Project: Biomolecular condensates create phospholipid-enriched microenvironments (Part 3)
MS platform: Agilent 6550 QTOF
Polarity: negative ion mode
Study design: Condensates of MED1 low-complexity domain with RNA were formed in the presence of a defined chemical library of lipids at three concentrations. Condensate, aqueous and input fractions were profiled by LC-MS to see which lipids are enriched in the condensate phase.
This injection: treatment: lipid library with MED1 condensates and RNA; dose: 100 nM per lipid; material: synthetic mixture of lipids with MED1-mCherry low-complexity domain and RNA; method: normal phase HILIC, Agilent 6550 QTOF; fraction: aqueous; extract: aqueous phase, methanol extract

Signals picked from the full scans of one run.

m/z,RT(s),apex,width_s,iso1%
473.034,1245,3.3e4,153,-
76.970,1257,2.7e4,70,-
356.007,1265,3.1e4,96,-
260.956,1282,2.5e4,9,-
289.272,1294,3.0e4,8,-
378.913,1303,2.0e4,9,-
42.999,1307,2.3e4,10,-
289.266,1311,2.7e4,7,-
157.001,1317,2.0e4,4,-
76.970,1318,2.3e4,89,-
156.003,1329,3.4e4,481,-
289.267,1329,2.4e4,9,-
136.992,1338,1.9e4,9,-
119.035,1347,1.8e4,33,-
137.992,1356,1.6e4,13,-
168.965,1357,1.9e4,53,-
427.383,1358,1.8e4,26,-
275.935,1359,2.0e4,57,-
324.190,1361,1.6e4,4,-
306.961,1362,1.6e4,13,-
303.188,1362,1.5e4,7,-
278.929,1362,1.4e4,10,-
591.851,1363,1.5e4,13,-
667.831,1364,1.8e4,29,-
236.142,1364,1.5e4,8,-
407.940,1367,2.5e4,59,-
293.891,1368,2.8e4,127,-
187.974,1368,2.1e4,63,-
260.956,1369,3.1e4,123,-
226.987,1369,1.9e4,23,-
394.869,1370,2.5e4,61,-
157.001,1370,2.0e4,61,-
330.959,1370,1.9e4,39,-
455.889,1372,1.9e4,43,-
561.860,1373,3.8e4,126,-
275.165,1373,1.6e4,16,-
274.076,1373,1.6e4,20,-
648.822,1374,2.6e4,73,-
361.898,1374,2.2e4,60,-
353.910,1374,1.9e4,34,-
666.831,1375,3.3e4,106,-
378.943,1375,2.0e4,49,-
363.933,1376,2.9e4,108,-
499.894,1376,2.8e4,72,-
248.938,1376,2.1e4,51,-
453.998,1378,3.6e4,301,-
365.930,1378,3.0e4,117,-
665.834,1378,2.8e4,81,-
563.857,1378,2.2e4,56,-
366.928,1378,2.2e4,55,-
796.802,1378,2.1e4,49,-
487.877,1378,2.1e4,45,-
383.904,1378,2.0e4,38,-
375.899,1378,1.8e4,22,-
604.860,1378,1.7e4,25,-
378.913,1379,3.3e4,103,-
647.825,1379,2.2e4,52,-
311.902,1379,2.1e4,61,-
306.961,1379,1.9e4,9,-
312.902,1379,1.9e4,52,-
605.860,1379,1.9e4,32,-
500.886,1380,2.1e4,52,-
376.909,1380,1.8e4,39,-
315.947,1381,2.9e4,141,-
394.869,1381,2.6e4,35,-
601.871,1381,2.4e4,51,-
294.890,1381,2.2e4,61,-
690.833,1381,2.2e4,43,-
419.174,1381,1.9e4,41,-
442.871,1382,3.8e4,132,-
602.868,1382,2.8e4,64,-
453.892,1383,2.4e4,67,-
606.861,1384,1.7e4,33,-
586.860,1385,3.4e4,99,-
795.804,1385,2.1e4,44,-
405.901,1385,1.7e4,26,-
301.932,1386,3.8e4,162,-
274.935,1386,3.2e4,131,-
285.989,1388,3.3e4,50,-
330.919,1388,2.7e4,112,-
438.928,1388,1.9e4,34,-
247.940,1389,2.7e4,83,-
424.912,1390,2.8e4,90,-
381.977,1391,2.3e4,46,-
341.002,1391,2.1e4,56,-
406.902,1392,2.2e4,55,-
285.987,1393,3.0e4,111,-
423.916,1393,2.0e4,41,-
313.055,1397,2.3e4,30,-
303.190,1401,2.4e4,14,-
488.052,1406,2.4e4,87,-
486.053,1406,2.3e4,79,-
320.118,1412,3.7e4,159,-
394.869,1414,2.4e4,40,-
303.187,1419,2.7e4,24,-
116.928,1423,2.0e4,7,-
261.109,1424,3.1e4,130,-
612.208,1424,3.0e4,109,-
195.906,1426,2.5e4,161,-
233.079,1427,3.4e4,187,-
76.970,1435,1.9e4,7,-
274.076,1441,2.0e4,16,-
387.024,1447,1.9e4,41,-
145.039,1453,3.2e4,79,-
274.076,1455,1.7e4,9,-
289.254,1459,1.6e4,7,-
103.004,1462,1.7e4,6,-
289.264,1465,1.6e4,6,-
226.988,1469,1.8e4,28,-
262.068,1470,3.1e4,105,-
137.992,1471,1.9e4,87,-
373.008,1487,2.0e4,84,-
294.091,1495,3.0e4,92,-
127.076,1496,2.2e4,109,-
226.988,1497,1.6e4,16,-
172.070,1505,1.6e4,50,-
256.978,1510,1.4e4,33,-
391.008,1512,2.7e4,68,-
152.007,1512,2.2e4,90,-
357.028,1521,1.3e4,26,-
335.047,1524,3.2e4,97,-
308.107,1524,1.1e4,20,-
349.063,1527,2.1e4,55,-
134.993,1530,9.3e3,18,-
300.985,1532,9.4e3,18,-
179.000,1533,3.8e4,62,-
641.153,1533,9.8e3,13,-
314.068,1533,8.0e3,17,-
286.970,1534,7.6e3,11,-
663.134,1534,9.4e3,11,-
619.170,1534,9.1e3,12,-
178.003,1536,2.0e4,36,-
182.965,1538,7.7e3,13,-
207.995,1538,1.7e4,27,-
341.007,1538,1.2e4,32,-
225.003,1538,9.8e3,19,-
254.993,1538,8.0e3,17,-
269.003,1539,6.5e3,6,-
209.992,1539,6.2e3,11,-
311.970,1539,5.0e3,5,-
103.004,1540,3.4e4,70,-
340.006,1540,1.5e4,25,-
339.017,1540,7.9e3,14,-
296.009,1541,2.4e4,20,-
163.988,1541,2.1e4,41,-
193.016,1541,1.6e4,22,-
251.007,1541,1.0e4,15,-
192.019,1541,9.4e3,10,-
161.936,1541,9.1e3,18,-
204.943,1541,9.0e3,17,-
657.126,1541,7.8e3,12,-
679.109,1541,5.2e3,5,-
370.992,1541,4.6e3,6,-
252.998,1542,2.8e4,25,-
208.992,1542,2.7e4,32,-
297.006,1542,2.3e4,19,17
252.003,1542,2.3e4,24,-
354.031,1542,1.5e4,17,-
295.012,1542,1.5e4,18,-
353.033,1542,1.1e4,16,-
268.013,1542,8.4e3,16,-
166.982,1542,5.4e3,12,-
294.017,1542,4.9e3,4,-
324.037,1542,3.9e3,6,-
223.010,1543,2.7e4,22,-
309.027,1543,2.1e4,15,-
159.939,1543,1.8e4,33,-
190.020,1543,1.7e4,22,-
234.026,1543,1.3e4,20,-
355.027,1543,1.3e4,17,-
224.008,1543,6.4e3,14,-
259.049,1543,6.3e3,17,-
187.061,1543,6.2e3,17,-
283.011,1543,5.3e3,8,-
277.999,1543,5.2e3,9,-
267.233,1543,4.2e3,6,-
269.008,1544,6.7e3,7,-
304.115,1544,4.7e3,9,-
148.028,1545,2.1e4,22,-
222.011,1545,1.9e4,27,-
356.171,1545,7.0e3,11,-
308.033,1545,6.8e3,14,-
280.984,1545,4.4e3,5,-
87.008,1545,4.4e3,8,-
257.103,1545,3.9e3,7,-
307.043,1546,1.5e4,17,-
463.181,1546,7.7e3,12,-
172.029,1546,6.9e3,17,-
239.031,1546,6.3e3,17,-
321.003,1546,4.9e3,12,-
243.989,1546,4.8e3,12,-
314.005,1546,4.3e3,8,-
75.009,1546,4.1e3,15,-
233.044,1547,2.8e4,22,-
232.048,1547,2.3e4,20,-
265.024,1547,1.6e4,18,-
145.045,1547,1.0e4,12,-
127.002,1547,9.2e3,30,-
150.026,1547,8.5e3,17,-
176.022,1547,7.4e3,15,-
